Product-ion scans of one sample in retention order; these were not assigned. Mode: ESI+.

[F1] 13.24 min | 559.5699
557.509 : 632
557.448 : 1000
557.364 : 664
504.428 : 568
489.425 : 544
475.248 : 568
469.289 : 632
437.401 : 584
423.183 : 760
416.241 : 656
374.338 : 672
340.224 : 640
329.245 : 680
317.218 : 568
300.086 : 632
289.021 : 896
288.054 : 584
267.178 : 720
255.143 : 560
220.121 : 768
208.197 : 632
207.123 : 560
178.130 : 600
157.062 : 576
134.033 : 680
101.080 : 857

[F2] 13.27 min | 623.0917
621.582 : 100
621.492 : 84
620.553 : 94
620.500 : 74
558.081 : 404
541.076 : 77
540.072 : 1000
479.034 : 86
478.047 : 319
476.044 : 262
458.030 : 77
456.035 : 317
417.016 : 69
416.021 : 75
415.029 : 69
414.022 : 152
404.392 : 71
397.333 : 72
394.011 : 194
392.017 : 106
354.000 : 75
351.998 : 104
334.965 : 73
331.989 : 220
311.989 : 88
292.963 : 79
291.970 : 107
290.967 : 101
289.975 : 110
270.032 : 96
269.010 : 106
249.174 : 97
249.013 : 104
245.966 : 69
183.978 : 78
145.021 : 77

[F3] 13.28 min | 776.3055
445.169 : 77
431.139 : 76
429.138 : 229
415.083 : 116
373.139 : 116
372.139 : 153
371.147 : 402
360.071 : 188
359.073 : 418
358.114 : 155
357.104 : 293
356.104 : 102
355.113 : 1000
341.049 : 119
324.180 : 101
304.052 : 84
303.050 : 187
301.084 : 139
299.100 : 517
297.125 : 116
292.859 : 72
287.046 : 111
285.033 : 170
282.090 : 95
281.092 : 174
269.032 : 77
225.070 : 199
223.088 : 459
213.271 : 74
205.070 : 72
186.146 : 71
180.088 : 85
167.069 : 127
149.062 : 67
145.126 : 80
133.121 : 71

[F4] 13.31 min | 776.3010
446.163 : 74
445.166 : 195
432.139 : 81
430.143 : 81
429.137 : 255
417.075 : 96
399.111 : 89
393.237 : 81
373.124 : 189
372.150 : 119
371.141 : 369
368.187 : 83
361.069 : 203
360.072 : 145
359.066 : 542
358.112 : 91
357.106 : 432
356.114 : 622
355.113 : 1000
343.056 : 81
341.051 : 74
303.055 : 98
301.096 : 164
300.092 : 96
299.097 : 555
286.034 : 94
285.042 : 395
281.079 : 121
267.030 : 78
227.048 : 100
225.067 : 276
224.086 : 99
223.089 : 492
167.073 : 263
121.084 : 79
111.096 : 99

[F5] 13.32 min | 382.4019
338.385 : 134
338.273 : 181
337.378 : 258
337.266 : 154
336.266 : 1000
323.194 : 149
291.206 : 919
279.306 : 121
279.203 : 307
268.085 : 108
267.094 : 119
265.192 : 140
263.168 : 156
236.152 : 224
235.143 : 280
234.142 : 788
232.236 : 113
225.191 : 109
211.233 : 111
211.108 : 131
210.132 : 113
206.100 : 147
194.109 : 154
179.165 : 127
178.146 : 207
175.164 : 177
163.173 : 119
151.134 : 117
149.148 : 234
142.179 : 109
141.151 : 116
127.111 : 136
121.114 : 214
111.131 : 123
109.112 : 209
96.102 : 116

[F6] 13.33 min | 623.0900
621.493 : 130
620.676 : 59
620.575 : 72
620.497 : 58
559.096 : 88
558.087 : 215
541.065 : 107
540.071 : 1000
478.043 : 425
477.057 : 58
476.056 : 119
459.030 : 61
458.058 : 74
458.036 : 73
456.042 : 434
448.334 : 58
417.055 : 58
416.016 : 82
414.029 : 112
394.013 : 348
392.028 : 77
374.013 : 105
372.010 : 63
365.234 : 58
355.110 : 78
354.006 : 68
352.010 : 141
350.000 : 89
316.979 : 58
291.978 : 64
290.959 : 142
289.982 : 96
277.105 : 59
249.016 : 76
191.136 : 65
177.136 : 77

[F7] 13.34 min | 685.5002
682.345 : 309
639.222 : 341
627.593 : 309
625.372 : 553
567.282 : 435
559.598 : 305
553.409 : 1000
552.386 : 443
545.545 : 350
501.439 : 329
497.405 : 321
497.324 : 817
496.334 : 435
463.147 : 301
395.192 : 325
363.106 : 337
339.179 : 406
330.288 : 427
320.301 : 402
301.022 : 415
295.212 : 480
288.881 : 406
272.297 : 325
268.066 : 386
267.145 : 305
259.123 : 345
247.159 : 329
239.995 : 402
225.287 : 325
219.124 : 333
206.143 : 419
205.212 : 333
165.064 : 382
157.152 : 329
157.109 : 366
125.088 : 411

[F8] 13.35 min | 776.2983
447.168 : 53
446.188 : 33
445.171 : 57
431.139 : 59
430.140 : 78
429.137 : 176
415.085 : 46
374.126 : 34
373.130 : 101
372.148 : 142
371.145 : 275
361.066 : 61
360.071 : 158
359.071 : 507
358.105 : 73
357.111 : 128
356.113 : 328
355.114 : 1000
343.052 : 32
341.058 : 54
303.055 : 37
301.102 : 41
300.097 : 138
299.097 : 566
297.121 : 88
286.043 : 61
285.041 : 155
281.090 : 58
269.016 : 43
227.054 : 37
225.071 : 105
224.092 : 73
223.090 : 316
209.100 : 34
167.075 : 122
149.060 : 33

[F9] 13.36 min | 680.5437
677.520 : 57
665.527 : 82
664.537 : 186
663.530 : 367
642.579 : 38
617.573 : 48
611.322 : 39
609.470 : 167
608.461 : 245
607.462 : 617
562.454 : 34
552.402 : 359
551.395 : 1000
543.728 : 38
526.886 : 34
497.328 : 84
496.329 : 314
495.322 : 931
495.271 : 34
494.348 : 34
440.261 : 86
439.255 : 278
409.198 : 54
403.186 : 54
398.089 : 34
383.180 : 34
371.220 : 33
366.213 : 52
339.179 : 38
318.210 : 43
311.338 : 33
311.192 : 63
261.183 : 35
213.149 : 38
182.113 : 36
124.089 : 37

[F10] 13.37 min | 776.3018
503.174 : 44
445.171 : 90
431.139 : 36
430.139 : 135
429.141 : 247
415.089 : 55
373.128 : 106
372.149 : 95
371.145 : 258
361.067 : 110
360.075 : 120
359.071 : 420
358.103 : 46
357.109 : 212
356.113 : 320
355.112 : 1000
343.054 : 57
342.056 : 39
341.056 : 110
303.057 : 106
301.094 : 83
300.098 : 134
299.096 : 604
297.115 : 93
286.046 : 51
285.042 : 311
281.085 : 115
269.014 : 40
239.125 : 74
227.048 : 36
225.069 : 112
224.090 : 66
223.089 : 377
168.074 : 33
167.074 : 131
149.061 : 92

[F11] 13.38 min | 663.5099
661.555 : 63
622.089 : 56
608.457 : 58
607.458 : 234
553.419 : 54
552.407 : 198
551.397 : 491
547.276 : 54
497.338 : 62
496.316 : 178
495.325 : 1000
441.258 : 93
440.096 : 52
439.262 : 170
434.352 : 48
400.218 : 55
383.177 : 113
381.997 : 60
362.176 : 49
339.195 : 81
338.066 : 48
336.161 : 57
296.139 : 57
276.058 : 51
273.188 : 51
268.003 : 50
265.172 : 64
259.148 : 65
193.024 : 54
191.090 : 57
182.152 : 48
163.124 : 49
161.020 : 81
136.130 : 48
136.077 : 52
131.018 : 56

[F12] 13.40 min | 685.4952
683.989 : 200
682.383 : 210
665.551 : 527
618.572 : 217
617.606 : 222
610.478 : 342
609.473 : 592
608.468 : 405
559.581 : 198
559.505 : 222
554.393 : 258
553.404 : 1000
552.399 : 283
497.322 : 351
496.330 : 685
495.331 : 205
439.317 : 205
420.986 : 256
419.076 : 344
392.158 : 239
385.176 : 320
345.190 : 202
343.054 : 227
323.188 : 210
306.275 : 205
261.195 : 254
254.169 : 297
253.130 : 202
225.068 : 414
212.848 : 205
149.070 : 290
141.107 : 195
137.053 : 239
119.023 : 241
118.114 : 215
111.126 : 249

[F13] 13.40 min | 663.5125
661.540 : 82
659.917 : 45
607.439 : 104
592.495 : 46
553.394 : 54
552.394 : 176
551.395 : 557
540.062 : 55
538.387 : 60
535.400 : 51
511.218 : 46
499.496 : 45
496.322 : 433
495.325 : 1000
440.264 : 73
439.256 : 339
426.145 : 48
422.128 : 62
384.198 : 70
383.176 : 87
370.724 : 49
337.143 : 53
272.305 : 52
261.250 : 46
220.046 : 45
216.090 : 66
209.077 : 49
200.146 : 48
195.118 : 61
183.084 : 55
173.102 : 48
158.979 : 55
149.035 : 53
133.074 : 62
125.132 : 49
101.069 : 60

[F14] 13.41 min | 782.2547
431.141 : 165
430.132 : 199
375.129 : 273
374.129 : 143
373.145 : 189
372.143 : 210
371.142 : 218
362.079 : 200
361.064 : 311
360.073 : 377
359.071 : 315
358.112 : 279
357.110 : 1000
356.114 : 702
355.111 : 708
341.057 : 104
305.050 : 133
303.138 : 109
303.090 : 108
303.056 : 208
302.101 : 143
301.095 : 503
300.101 : 345
299.094 : 607
287.043 : 246
286.044 : 430
285.040 : 242
284.077 : 122
282.091 : 101
226.071 : 155
225.090 : 207
225.066 : 264
224.082 : 126
223.089 : 698
169.070 : 148
167.079 : 204

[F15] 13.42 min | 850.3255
583.996 : 51
447.161 : 64
445.178 : 116
431.132 : 78
430.144 : 93
429.136 : 339
415.085 : 120
374.123 : 60
373.135 : 147
372.137 : 115
371.146 : 265
361.075 : 56
360.079 : 87
359.072 : 395
357.102 : 120
356.114 : 279
355.111 : 1000
341.061 : 77
303.048 : 101
302.090 : 42
301.097 : 95
300.099 : 92
299.096 : 321
298.122 : 50
297.119 : 46
287.040 : 43
286.049 : 62
285.040 : 119
283.058 : 51
281.088 : 74
267.018 : 49
225.071 : 250
224.089 : 60
223.086 : 169
167.075 : 117
155.129 : 42

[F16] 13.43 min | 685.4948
683.710 : 206
682.365 : 449
665.533 : 431
618.572 : 225
617.602 : 267
610.465 : 242
609.478 : 604
589.953 : 179
573.505 : 150
553.402 : 310
552.411 : 421
497.325 : 474
496.325 : 1000
494.397 : 150
484.187 : 202
479.428 : 259
440.243 : 206
405.296 : 158
403.185 : 177
385.184 : 192
375.275 : 209
370.184 : 189
369.239 : 152
337.074 : 150
331.134 : 278
322.930 : 158
310.082 : 162
295.182 : 251
263.107 : 166
233.992 : 169
231.186 : 209
223.120 : 162
203.004 : 190
181.142 : 150
179.122 : 196
137.071 : 206

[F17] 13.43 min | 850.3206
503.168 : 47
489.116 : 37
447.164 : 63
445.180 : 67
433.132 : 33
431.137 : 64
430.136 : 82
429.136 : 245
415.079 : 80
375.130 : 40
373.129 : 133
372.141 : 81
371.146 : 346
361.056 : 65
360.071 : 113
359.264 : 42
359.071 : 253
357.115 : 166
356.112 : 253
355.260 : 35
355.112 : 1000
343.049 : 34
341.056 : 76
303.054 : 54
301.095 : 87
300.102 : 64
299.094 : 383
298.122 : 72
297.112 : 101
285.042 : 92
269.018 : 65
267.023 : 35
225.070 : 124
224.093 : 76
223.091 : 195
167.078 : 78

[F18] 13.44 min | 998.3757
503.164 : 65
448.174 : 45
447.140 : 44
446.168 : 79
445.185 : 83
445.163 : 78
431.131 : 139
430.134 : 197
429.140 : 359
415.085 : 59
374.127 : 50
373.135 : 156
372.141 : 188
371.143 : 387
361.065 : 116
360.072 : 109
359.069 : 433
357.112 : 193
356.116 : 333
355.111 : 1000
343.062 : 41
341.058 : 86
337.152 : 41
303.057 : 46
301.105 : 38
300.105 : 113
299.097 : 336
297.119 : 140
285.047 : 148
281.087 : 39
259.130 : 38
240.116 : 52
239.122 : 69
223.093 : 191
167.076 : 81
149.063 : 91

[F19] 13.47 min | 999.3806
505.157 : 37
503.166 : 106
447.166 : 73
446.176 : 56
445.176 : 170
432.137 : 81
431.142 : 59
430.133 : 79
429.137 : 336
415.076 : 59
374.148 : 53
373.126 : 165
372.145 : 167
371.144 : 409
362.074 : 33
361.072 : 83
360.069 : 124
359.070 : 361
357.107 : 191
356.113 : 427
355.113 : 1000
343.060 : 39
341.040 : 38
303.059 : 78
301.095 : 68
300.100 : 122
299.097 : 467
298.119 : 39
297.118 : 137
285.041 : 109
281.083 : 36
267.029 : 85
239.125 : 98
225.071 : 74
223.091 : 135
167.073 : 67

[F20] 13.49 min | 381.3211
379.319 : 308
347.374 : 150
337.269 : 124
336.265 : 1000
335.211 : 153
323.255 : 177
321.219 : 96
318.294 : 101
311.182 : 114
293.210 : 220
292.226 : 105
292.183 : 98
291.207 : 629
279.210 : 332
271.158 : 98
265.108 : 120
264.172 : 112
263.176 : 192
247.133 : 155
243.098 : 109
241.067 : 97
237.192 : 104
236.157 : 293
235.183 : 121
234.138 : 475
226.195 : 114
226.068 : 95
225.187 : 348
180.124 : 279
178.105 : 134
175.173 : 121
165.102 : 106
138.140 : 110
126.109 : 148
115.089 : 100
95.089 : 105

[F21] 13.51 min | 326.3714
285.042 : 78
284.321 : 82
282.203 : 139
257.297 : 328
256.291 : 1000
252.189 : 95
222.174 : 93
212.983 : 82
200.218 : 101
165.180 : 92
135.130 : 78
130.141 : 101
121.078 : 94
110.997 : 101
102.102 : 94

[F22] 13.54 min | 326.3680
324.295 : 77
291.154 : 76
280.192 : 50
269.169 : 50
267.106 : 62
257.302 : 164
256.293 : 1000
222.133 : 48
213.070 : 48
191.060 : 72
186.209 : 53
183.130 : 92
179.089 : 53
142.080 : 65
124.062 : 58
102.110 : 60

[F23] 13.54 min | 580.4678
578.718 : 640
578.383 : 370
577.633 : 354
535.270 : 864
533.223 : 380
523.459 : 510
515.414 : 364
486.283 : 364
465.056 : 572
445.384 : 375
403.128 : 401
396.262 : 443
381.308 : 776
380.298 : 1000
352.305 : 401
344.189 : 354
335.221 : 401
330.225 : 396
319.327 : 417
317.028 : 385
299.340 : 448
282.317 : 640
274.194 : 359
266.043 : 354
265.155 : 515
254.023 : 458
245.104 : 604
226.203 : 385
165.031 : 536
141.116 : 505
125.115 : 651
124.987 : 495
97.112 : 349

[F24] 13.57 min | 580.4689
578.726 : 327
578.385 : 175
546.273 : 175
521.122 : 225
512.213 : 182
489.281 : 185
447.409 : 289
433.002 : 233
412.245 : 243
406.150 : 180
405.297 : 180
401.273 : 235
383.262 : 187
381.311 : 246
381.290 : 172
380.288 : 1000
378.152 : 175
370.178 : 172
362.278 : 218
358.385 : 225
351.025 : 248
337.147 : 170
337.013 : 192
335.219 : 423
322.357 : 215
299.349 : 225
281.223 : 215
269.216 : 180
253.171 : 182
220.173 : 172
219.123 : 203
211.115 : 253
207.150 : 261
189.111 : 233
175.171 : 220
138.152 : 225

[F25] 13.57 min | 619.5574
617.564 : 745
617.488 : 366
616.656 : 238
616.537 : 311
558.090 : 733
541.066 : 196
540.071 : 915
501.425 : 184
489.926 : 180
479.045 : 364
478.048 : 650
476.049 : 521
419.047 : 214
416.019 : 414
414.034 : 220
413.311 : 208
394.019 : 471
392.017 : 192
376.363 : 1000
372.301 : 194
359.206 : 182
356.128 : 186
352.005 : 218
333.992 : 374
331.986 : 360
329.999 : 236
323.145 : 184
290.100 : 236
289.993 : 186
289.970 : 220
272.964 : 255
267.208 : 226
266.204 : 539
237.137 : 245
209.098 : 234
173.086 : 202

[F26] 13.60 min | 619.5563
617.555 : 691
616.646 : 191
615.572 : 196
599.558 : 165
572.234 : 180
560.581 : 345
558.088 : 588
541.067 : 271
540.143 : 175
540.075 : 1000
478.129 : 253
478.043 : 495
476.051 : 637
458.032 : 221
416.026 : 178
414.030 : 243
408.190 : 172
394.018 : 396
389.031 : 160
377.372 : 322
376.361 : 480
374.356 : 180
357.249 : 160
352.003 : 215
290.147 : 172
271.170 : 183
266.203 : 616
249.007 : 185
248.014 : 188
182.989 : 175
167.089 : 160
167.045 : 163
126.005 : 187
121.072 : 185
115.094 : 177
103.017 : 172

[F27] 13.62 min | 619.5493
617.557 : 173
617.419 : 108
616.658 : 142
616.521 : 103
603.671 : 100
601.564 : 109
562.463 : 135
559.578 : 119
558.086 : 332
540.069 : 1000
478.053 : 247
476.060 : 237
416.014 : 164
415.005 : 80
377.369 : 134
376.358 : 424
374.359 : 90
372.981 : 83
354.983 : 83
330.004 : 122
292.964 : 94
290.039 : 85
281.169 : 105
273.060 : 89
267.208 : 152
266.208 : 422
231.935 : 100
231.156 : 107
222.136 : 116
221.212 : 103
210.941 : 98
203.090 : 127
185.970 : 107
128.007 : 86
111.066 : 124
101.069 : 88

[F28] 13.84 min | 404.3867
402.346 : 377
375.252 : 247
369.328 : 360
369.300 : 293
361.305 : 370
359.214 : 233
329.056 : 227
324.268 : 330
308.058 : 367
301.089 : 280
290.289 : 233
283.200 : 327
279.203 : 227
262.062 : 247
253.188 : 247
248.017 : 243
235.135 : 337
231.193 : 223
217.120 : 223
206.146 : 233
193.107 : 223
190.101 : 240
182.002 : 227
177.085 : 280
176.087 : 1000
173.042 : 287
171.030 : 250
170.080 : 287
168.122 : 287
163.012 : 230
162.080 : 223
157.153 : 377
120.018 : 410
117.084 : 260

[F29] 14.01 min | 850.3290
715.732 : 39
503.165 : 70
445.178 : 115
431.136 : 75
430.144 : 153
429.143 : 321
416.092 : 40
415.074 : 41
374.121 : 44
373.126 : 158
372.145 : 54
371.147 : 359
360.079 : 71
359.072 : 376
357.114 : 274
356.117 : 236
355.229 : 42
355.113 : 1000
341.055 : 64
303.059 : 39
301.095 : 84
300.097 : 144
299.099 : 443
297.118 : 130
285.046 : 230
281.082 : 50
269.014 : 46
239.125 : 89
227.053 : 41
225.091 : 74
225.070 : 105
224.087 : 64
223.090 : 269
168.077 : 40
167.076 : 40
149.061 : 68

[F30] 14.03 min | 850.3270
503.173 : 42
447.182 : 77
445.169 : 111
431.138 : 120
430.139 : 117
429.136 : 246
415.084 : 44
373.138 : 143
372.142 : 124
371.145 : 380
361.075 : 97
360.073 : 132
359.073 : 402
357.111 : 191
356.114 : 204
355.114 : 1000
342.063 : 50
341.057 : 81
303.058 : 54
301.089 : 61
300.098 : 123
299.101 : 356
297.119 : 43
286.062 : 35
285.043 : 252
281.086 : 112
267.030 : 72
240.122 : 36
239.125 : 59
226.978 : 38
226.079 : 49
225.072 : 106
224.089 : 40
223.093 : 296
167.073 : 65
162.072 : 35

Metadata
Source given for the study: Colostethus panamansis
Acquired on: maXis
This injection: medium: R2A broth; extract: ethyl acetate; setting: dorsal skin
Project: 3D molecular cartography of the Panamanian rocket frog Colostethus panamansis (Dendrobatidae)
